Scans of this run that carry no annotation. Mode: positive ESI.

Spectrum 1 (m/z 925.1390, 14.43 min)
{"mzs": [159.132,175.137,303.923,373.106,397.266,400.049,439.180,460.273,590.417,609.703,622.032,733.513,754.641,770.851,844.959,874.080,879.612,891.076],
 "intensities": [13,16,22,13,14,36,31,24,13,14,15,17,100,13,44,20,14,17]}

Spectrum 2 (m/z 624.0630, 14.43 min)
{"mzs": [284.189,311.298,368.334,376.123,418.299,455.246,482.102,499.302,536.478,573.529,579.219,583.459,584.280],
 "intensities": [61,64,73,64,82,64,94,76,100,64,91,64,100]}

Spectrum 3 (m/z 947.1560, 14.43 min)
{"mzs": [383.188,479.444,686.058,760.557,785.637,885.757,905.124,908.543,918.657,920.957,925.916,947.145],
 "intensities": [3,4,3,4,4,5,4,3,5,3,4,100]}

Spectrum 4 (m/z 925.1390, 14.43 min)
{"mzs": [418.235,438.155,563.372,571.225,571.897,590.455,601.640,662.388,677.281,719.113,736.494,782.557,842.556,883.682,884.958,897.234,903.611,916.086,925.129],
 "intensities": [6,9,5,7,8,6,7,5,9,5,8,6,6,9,5,5,5,8,100]}

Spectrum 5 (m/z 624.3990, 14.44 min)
{"mzs": [157.082,276.091,313.191,389.328,448.313,498.279,509.388,523.256,567.203,569.319,581.475,618.985],
 "intensities": [36,33,42,31,30,41,38,38,38,97,100,28]}

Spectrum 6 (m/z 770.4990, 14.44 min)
{"mzs": [100.110,100.116,177.114,253.211,273.181,322.071,330.232,510.506,525.352,584.362,591.591,622.846,632.029,649.438,711.545,713.495,728.979,737.589,740.451],
 "intensities": [64,94,58,56,56,67,69,56,53,72,61,100,69,64,81,50,50,58,50]}

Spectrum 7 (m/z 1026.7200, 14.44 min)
{"mzs": [136.045,175.134,369.360,501.916,629.096,834.234,840.924,947.668,963.615,997.378,1005.907],
 "intensities": [58,58,58,64,90,77,100,100,84,58,77]}

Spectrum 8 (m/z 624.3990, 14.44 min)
{"mzs": [173.124,322.286,385.146,573.464,583.955,624.402],
 "intensities": [5,5,5,7,5,100]}

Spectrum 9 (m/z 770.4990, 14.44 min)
{"mzs": [302.200,331.217,545.148,615.413,659.335,677.422,724.385],
 "intensities": [36,40,36,84,100,44,56]}

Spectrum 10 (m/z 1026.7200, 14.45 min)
{"mzs": [254.287,633.270,986.977,1008.791,1026.714],
 "intensities": [28,35,73,24,100]}

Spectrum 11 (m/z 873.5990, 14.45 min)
{"mzs": [873.597],
 "intensities": [100]}

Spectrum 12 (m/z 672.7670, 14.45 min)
{"mzs": [117.090,175.127,177.118,235.170,347.144,380.241,459.273,495.321,601.465,633.455,644.878,654.596,660.781,670.856],
 "intensities": [45,38,47,38,43,40,100,40,38,81,40,38,38,51]}

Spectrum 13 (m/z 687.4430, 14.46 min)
{"mzs": [115.072,133.087,143.091,161.124,173.117,210.044,231.192,327.255,339.193,349.270,355.082,359.066,405.298,413.304,430.095,431.068,432.082,432.095,433.730,445.282,470.334,502.254,503.322,527.391,625.598,660.387],
 "intensities": [16,19,15,13,16,14,21,44,13,13,17,13,29,13,17,14,16,18,13,13,21,15,16,100,13,13]}

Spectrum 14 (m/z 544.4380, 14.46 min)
{"mzs": [418.275,463.290,490.271],
 "intensities": [95,100,90]}

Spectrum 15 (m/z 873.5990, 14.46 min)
{"mzs": [873.597,873.725],
 "intensities": [100,1]}

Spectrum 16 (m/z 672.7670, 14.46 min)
{"mzs": [87.030,97.099,121.098,175.135,321.215,417.262,418.194,564.339,572.941,622.780,627.493,632.984,650.476,655.518,662.934],
 "intensities": [38,42,52,100,36,82,50,50,42,42,38,38,68,36,38]}

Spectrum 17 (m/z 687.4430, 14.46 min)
{"mzs": [108.085,177.112,207.025,221.122,222.085,273.103,289.233,297.099,326.684,327.252,328.257,349.039,368.386,372.105,383.139,418.021,431.097,447.304,504.322,512.303,515.406,527.400,590.042,590.737,591.131,601.499,609.067,645.819,665.442,680.481],
 "intensities": [26,36,20,22,26,26,22,30,30,92,20,27,21,22,21,34,25,21,20,22,33,87,22,51,26,35,23,24,20,100]}

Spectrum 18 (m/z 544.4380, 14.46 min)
{"mzs": [97.100,158.964,228.188,322.127,324.050,388.186,455.249,500.294,505.100,527.400,527.489],
 "intensities": [69,78,31,34,59,36,36,100,34,36,36]}

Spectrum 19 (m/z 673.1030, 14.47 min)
{"mzs": [85.107,134.090,250.147,273.118,315.228,418.256,504.712,561.360,566.247,578.033,592.962,611.571,617.302,628.301,633.372,639.548,653.763,661.975],
 "intensities": [76,51,54,54,71,44,51,100,46,80,80,88,61,44,44,61,63,46]}

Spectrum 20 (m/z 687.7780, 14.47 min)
{"mzs": [113.056,177.106,186.086,215.147,234.181,260.829,283.181,309.102,319.145,327.248,327.259,345.001,349.302,357.063,399.239,421.791,430.112,431.106,447.132,507.089,511.182,511.466,517.831,527.387,527.407,528.389,528.409,625.432,646.954,647.473,655.457,687.788],
 "intensities": [3,3,3,3,3,3,4,3,3,5,14,3,3,6,3,3,4,4,4,3,4,4,3,11,7,7,4,3,3,3,3,100]}

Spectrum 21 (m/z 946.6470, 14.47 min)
{"mzs": [241.140,389.936,685.241,697.970,705.680,744.101,765.166,809.903,826.541,861.592,901.687,905.970,906.981,928.722,929.442,946.646],
 "intensities": [3,6,4,3,3,6,4,15,3,3,3,3,3,5,3,100]}

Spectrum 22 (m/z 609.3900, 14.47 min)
{"mzs": [189.890,261.094,298.992,345.127,353.054,497.144,547.760,568.966,569.445,569.467,571.400,581.663,583.321,590.398],
 "intensities": [24,17,26,22,17,44,19,28,20,16,55,100,17,35]}

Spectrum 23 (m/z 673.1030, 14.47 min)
{"mzs": [133.086,189.160,325.156,357.268,455.387,468.671,488.246,520.933,550.838,554.985,556.863,592.938,609.387,627.480,669.425],
 "intensities": [44,46,49,73,44,44,49,44,85,71,44,100,80,61,95]}

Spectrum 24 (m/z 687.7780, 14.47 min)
{"mzs": [75.044,99.089,133.095,221.081,223.159,255.151,327.256,358.085,360.220,373.103,396.266,432.090,456.338,507.850,527.393,528.394,592.347,625.566,669.590,687.788],
 "intensities": [3,12,6,3,3,5,10,4,3,3,3,2,3,3,6,2,2,3,3,100]}

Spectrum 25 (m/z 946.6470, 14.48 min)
{"mzs": [585.520,600.390,677.545,687.437,691.603,737.731,824.199,836.173,876.348,889.431,901.781,904.124,906.512,943.552,944.564,946.658],
 "intensities": [3,3,3,3,3,3,3,3,3,3,3,3,3,3,2,100]}

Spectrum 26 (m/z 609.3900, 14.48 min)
{"mzs": [59.052,199.142,203.089,221.079,223.203,237.125,280.167,291.219,440.213,454.949,469.238,497.551,563.395,565.559,569.386,578.332,590.051,591.580],
 "intensities": [43,100,91,51,43,45,43,38,49,47,43,64,94,38,40,43,40,53]}

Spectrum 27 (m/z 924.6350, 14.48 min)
{"mzs": [161.059,282.055,372.106,385.230,433.711,535.788,590.062,619.314,676.797,692.456,838.760,850.621,874.096,882.075,883.933,904.518,906.171,924.638],
 "intensities": [7,3,3,3,3,4,3,3,3,3,3,4,3,3,6,3,3,100]}

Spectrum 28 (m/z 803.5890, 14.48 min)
{"mzs": [71.075,132.110,349.170,351.215,395.182,399.402,415.065,467.570,477.438,478.181,484.022,559.559,571.474,682.221,687.845,692.986,717.133,733.412,767.752,768.585,775.586,785.654,788.023,803.594],
 "intensities": [3,3,3,3,4,3,2,2,3,3,3,3,7,3,9,4,3,3,2,3,3,4,3,100]}

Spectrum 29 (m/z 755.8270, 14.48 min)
{"mzs": [184.082,227.147,378.297,467.307,553.448,625.419,667.387,692.114,716.643,736.697],
 "intensities": [100,100,54,94,71,54,60,80,54,71]}

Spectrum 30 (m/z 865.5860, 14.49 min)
{"mzs": [255.017,558.883,579.365,609.145,621.423,629.730,650.569,665.191,702.440,703.608,739.406,750.160,779.155,841.557,843.550,845.826,848.706,865.579],
 "intensities": [1,1,3,2,2,1,2,6,1,2,2,2,1,2,2,2,1,100]}

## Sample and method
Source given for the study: cover crops
Preparation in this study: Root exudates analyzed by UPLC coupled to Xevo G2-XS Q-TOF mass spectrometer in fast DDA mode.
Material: root exudate
Title: CoverCrop RootExudates LCMS/MS DDA
MassIVE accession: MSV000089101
